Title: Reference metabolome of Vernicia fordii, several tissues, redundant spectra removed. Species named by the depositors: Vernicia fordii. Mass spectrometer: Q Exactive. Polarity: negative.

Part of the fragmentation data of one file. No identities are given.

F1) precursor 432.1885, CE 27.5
59.013 14
61.017 2
61.987 100
71.013 2

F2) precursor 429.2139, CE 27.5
59.013 100
71.013 20
85.028 3
89.023 27
101.023 10
113.024 8
119.034 9
143.034 2
161.045 3
179.056 7
223.134 3
267.125 3

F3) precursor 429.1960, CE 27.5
99.925 5
100.933 3
115.920 100
116.920 5
116.928 6
172.954 7
429.196 6

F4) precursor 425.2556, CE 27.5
59.013 100
291.197 3

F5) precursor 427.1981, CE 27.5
59.013 100
71.013 26
85.029 4
87.008 3
89.023 41
95.013 2
101.023 12
113.024 10
119.034 12
131.034 2
143.034 4
161.045 7
179.056 14
187.113 19
205.123 4

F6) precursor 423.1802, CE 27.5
57.033 7
59.013 17
71.013 6
75.008 6
95.013 6
109.029 8
111.008 7
123.008 9
123.044 6
125.024 46
137.024 7
139.003 6
145.029 9
149.023 7
151.039 10
161.024 12
163.003 9
163.040 7
165.019 6
169.014 16
173.024 11
189.018 10
190.027 8
191.034 7
201.019 7
203.035 6
214.998 6
217.014 9
229.014 12
245.009 9
273.004 9
275.020 23
299.992 9
301.000 53
302.004 7
423.180 100

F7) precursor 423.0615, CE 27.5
59.012 8
65.960 2
69.884 12
71.013 4
79.956 9
89.023 3
101.023 4
113.023 2
119.049 79
120.053 3
125.023 7
135.044 10
139.003 2
163.040 42
169.014 15
181.050 15
199.007 39
215.002 17
242.996 3
261.008 13
331.063 3
343.104 6
423.060 100

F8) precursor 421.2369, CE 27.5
59.012 4
163.112 100
164.116 5
339.233 73
340.237 13

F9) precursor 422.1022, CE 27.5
59.013 37
61.987 15
64.988 6
90.122 7
96.959 100
118.954 6
121.915 8
125.024 8
126.027 7
161.045 12
169.013 13
190.982 7
356.361 8
393.230 11
422.100 13

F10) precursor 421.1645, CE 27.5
57.033 2
59.013 16
70.954 3
71.013 7
85.028 3
89.023 2
95.013 1
96.959 1
101.023 3
108.021 2
109.029 2
121.028 2
123.008 2
125.024 10
153.019 2
169.013 5
177.020 2
180.996 4
190.026 2
203.036 1
207.012 3
208.992 7
215.129 2
231.012 3
249.023 3
255.031 2
259.061 2
273.026 2
275.021 4
283.026 3
301.000 5
317.013 8
377.182 21
378.188 3
404.046 6
421.164 100

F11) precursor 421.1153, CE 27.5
59.013 26
71.013 7
73.028 2
83.013 1
85.028 3
89.024 2
93.034 1
95.013 2
99.008 1
101.024 5
107.013 6
107.049 29
108.053 1
109.028 2
111.008 2
113.024 3
123.008 14
124.016 1
125.024 34
136.987 1
137.024 1
139.003 5
140.011 3
141.018 2
151.003 9
161.045 1
168.006 4
169.014 48
170.017 2
211.025 1
215.072 2
313.057 10
361.188 8
421.115 100

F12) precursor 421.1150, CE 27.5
55.018 1
57.033 1
59.013 4
67.018 1
69.033 1
71.013 5
72.992 1
73.028 2
79.018 2
83.013 2
85.028 4
95.013 3
97.029 1
99.008 1
101.024 4
107.013 5
111.008 4
113.024 2
123.008 24
124.016 1
125.024 23
126.027 1
127.003 2
136.987 2
139.003 7
140.011 6
141.019 4
151.003 16
153.019 1
168.006 6
169.014 26
170.017 1
269.049 1
313.057 2
345.056 1
421.115 100

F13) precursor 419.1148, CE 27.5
59.013 6
93.034 16
97.029 10
117.034 8
119.049 9
123.045 3
125.024 4
133.029 3
135.045 4
137.024 6
145.029 35
147.045 4
165.019 13
169.014 3
177.019 6
187.076 3
189.019 26
189.055 4
190.027 42
191.034 13
203.034 3
205.087 3
216.007 3
217.014 4
218.022 13
219.029 4
229.087 3
231.030 3
241.051 5
255.067 7
273.078 31
283.062 4
307.061 5
325.072 100
326.076 10
419.115 36

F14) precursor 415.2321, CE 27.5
59.013 5
74.990 6
77.006 81
163.112 2
187.112 2
309.224 2
337.218 100
338.222 15
415.233 20

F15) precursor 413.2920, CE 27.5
59.013 100

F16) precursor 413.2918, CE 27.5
59.013 100

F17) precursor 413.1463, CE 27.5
55.018 1
59.013 3
67.018 1
71.013 3
73.029 1
79.018 1
83.013 1
85.028 2
95.013 1
97.029 1
99.008 1
101.023 3
107.013 2
111.008 2
113.024 1
123.008 12
124.017 1
125.024 11
126.027 1
127.003 1
136.987 2
139.003 4
140.011 3
141.019 2
147.045 1
151.003 12
152.995 1
153.019 1
168.006 5
169.014 17
170.017 1
181.051 1
211.024 1
313.058 1
413.146 100

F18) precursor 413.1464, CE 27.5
59.013 9
67.018 1
71.013 5
72.992 1
79.018 1
83.013 1
85.029 1
87.008 1
89.023 2
95.013 2
97.029 1
101.023 3
107.013 4
109.029 1
111.008 3
113.023 2
119.034 1
123.008 18
124.016 1
125.024 17
127.003 1
136.987 2
139.003 6
140.011 5
141.019 2
151.003 11
152.007 1
153.019 1
168.006 5
169.014 18
170.017 1
211.025 3
271.047 2
313.057 1
413.146 100

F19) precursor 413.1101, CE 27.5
57.033 3
59.013 17
69.896 3
71.013 24
72.992 5
75.008 16
85.028 24
87.008 10
89.023 6
95.013 5
99.008 11
103.003 2
113.024 31
115.003 2
117.018 3
117.034 4
119.049 48
129.018 2
145.029 21
163.040 37
164.043 2
175.025 2
237.077 3
249.062 23
267.073 100
268.076 6
413.110 67

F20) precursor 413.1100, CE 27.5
57.033 3
59.013 13
71.013 15
72.992 4
75.008 11
85.028 16
87.008 7
89.023 5
95.013 5
99.008 8
103.003 2
113.024 22
117.019 2
117.034 3
119.049 33
145.029 14
163.040 27
175.025 2
237.077 3
249.062 24
267.073 100
268.077 6
413.110 50

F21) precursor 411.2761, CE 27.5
59.013 100

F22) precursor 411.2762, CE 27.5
59.013 100

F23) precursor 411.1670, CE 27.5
59.013 14
71.013 9
85.029 3
89.023 7
99.044 3
101.023 3
113.024 4
161.133 10
187.113 6
205.123 25
249.114 100
250.117 8

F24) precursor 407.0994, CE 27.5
59.013 3
95.013 3
123.008 13
124.016 45
125.024 34
201.056 16
245.046 100
246.049 8
407.100 14

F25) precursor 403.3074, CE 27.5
59.013 100
61.987 5
343.285 5

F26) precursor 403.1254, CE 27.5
59.013 8
71.013 6
72.992 6
78.958 8
85.028 5
95.013 5
96.959 50
96.968 9
111.008 5
121.029 10
123.008 9
125.024 17
133.029 5
135.045 20
137.024 6
138.032 9
139.003 7
149.024 15
150.031 5
153.055 6
165.019 8
165.055 31
166.027 39
167.035 9
169.014 15
181.050 95
182.054 7
191.056 6
193.014 6
196.074 6
225.040 92
226.046 6
240.064 81
241.071 32
305.068 7
403.126 100

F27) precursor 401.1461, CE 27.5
55.018 1
57.033 1
59.013 4
67.018 1
71.013 5
71.060 1
73.028 1
79.018 1
83.013 2
85.028 3
89.023 1
95.013 2
97.029 1
99.008 1
101.023 4
107.013 2
109.029 1
111.008 3
113.024 2
123.008 16
124.016 1
125.024 14
127.003 1
136.987 2
137.024 1
139.003 6
140.011 4
141.019 3
151.003 12
153.018 1
168.006 5
169.014 18
289.071 1
313.058 1
341.110 1
401.146 100

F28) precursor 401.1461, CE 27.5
59.013 7
67.018 1
71.013 6
72.992 1
73.028 2
75.008 1
79.018 1
83.013 2
85.028 3
87.008 1
89.023 2
95.013 2
97.028 1
101.023 5
107.013 4
111.008 4
113.024 2
119.034 1
123.008 17
124.016 1
125.024 16
127.003 1
129.019 1
136.987 2
137.024 1
139.003 5
140.011 4
141.019 3
151.003 12
153.019 1
168.006 5
169.014 17
170.017 1
313.056 1
341.111 2
401.146 100

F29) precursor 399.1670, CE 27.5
57.033 10
59.013 29
71.013 46
72.992 16
73.028 5
75.008 38
83.013 5
85.028 57
87.008 37
89.023 11
99.008 7
101.024 13
103.003 11
105.018 49
109.029 5
111.008 13
113.024 17
113.060 4
129.019 16
134.037 5
135.029 16
136.052 8
137.097 12
139.076 5
151.075 5
161.097 4
165.092 4
175.024 11
177.092 4
193.035 6
205.035 15
219.103 6
223.046 50
223.134 5
381.157 4
399.168 100

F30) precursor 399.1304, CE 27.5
59.013 8
67.018 1
71.013 7
72.992 2
79.018 1
83.013 1
85.028 2
89.023 4
95.013 2
96.959 1
97.029 1
99.008 4
101.023 4
107.013 3
111.008 4
113.024 2
119.034 1
123.008 17
124.016 2
125.024 17
127.003 1
136.987 2
137.097 1
139.003 6
140.011 5
141.019 3
151.003 12
168.006 5
169.014 23
170.017 1
177.040 2
211.024 2
261.061 1
271.046 2
313.057 1
399.130 100

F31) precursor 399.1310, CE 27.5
55.018 4
59.013 37
71.013 57
72.992 5
73.028 16
83.013 8
85.028 33
87.008 7
89.023 20
91.054 9
95.013 7
96.959 21
99.008 7
101.023 38
111.008 8
113.024 34
117.034 4
119.034 10
121.029 6
123.008 3
125.024 7
129.019 3
135.045 13
139.003 3
159.030 4
161.045 24
166.998 3
169.014 7
205.072 4
219.103 3
251.114 100
252.117 6
263.078 11
281.088 24
300.999 4
399.129 19

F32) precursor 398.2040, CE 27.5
59.013 5
61.987 100
125.023 2
169.013 3
301.000 2

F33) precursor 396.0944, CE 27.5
59.013 7
67.018 2
71.013 6
79.018 3
82.029 46
85.028 2
87.008 2
95.013 4
101.024 2
107.013 15
111.008 6
113.024 2
123.008 30
124.016 4
125.024 58
126.027 2
136.988 2
139.003 9
140.011 8
141.019 4
151.003 17
166.998 2
168.006 12
169.014 73
170.018 4
177.040 4
190.050 3
211.025 21
234.041 3
241.036 2
270.039 12
271.046 12
276.051 3
313.057 9
336.073 8
396.094 100

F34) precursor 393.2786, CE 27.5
68.976 96
99.977 89
159.860 92
206.241 100
212.166 89
215.805 95
376.717 99

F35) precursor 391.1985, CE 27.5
59.013 100
71.013 8
85.029 2
89.023 7
101.023 6
113.023 3
119.034 3
123.008 3
125.024 2
161.045 3
166.998 4
168.006 5
316.033 3
331.177 7
391.198 2

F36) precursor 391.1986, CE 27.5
59.013 100
71.013 17
73.028 4
85.028 7
87.008 3
89.023 8
99.008 2
101.023 12
113.024 9
119.034 4
125.024 3
131.034 5
159.030 2
161.045 14
169.014 3
221.067 13
331.177 9

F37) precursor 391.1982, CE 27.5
59.013 100
71.013 8
89.023 11
101.024 5
113.024 4
119.034 6
161.045 2
179.056 3
331.176 2
391.199 4

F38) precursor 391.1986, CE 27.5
59.013 100
71.013 9
73.028 2
85.029 3
89.023 3
101.023 5
113.024 4
161.045 5
331.177 7
391.199 11

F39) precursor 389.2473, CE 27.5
59.013 100
66.888 8
71.013 14
72.899 8
93.025 9
128.047 8
255.231 12
345.281 18

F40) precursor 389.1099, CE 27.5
59.013 4
67.018 1
71.013 6
72.992 1
73.028 2
79.018 1
83.013 2
85.028 4
87.008 1
89.023 1
95.013 2
97.028 1
99.008 1
101.023 5
107.013 3
111.008 3
113.023 2
123.008 16
124.017 1
125.024 16
127.003 1
136.987 2
139.003 5
140.011 4
141.019 3
151.003 14
152.007 1
166.998 1
168.006 4
169.014 23
170.017 1
211.025 1
271.046 1
313.056 2
316.034 1
389.110 100
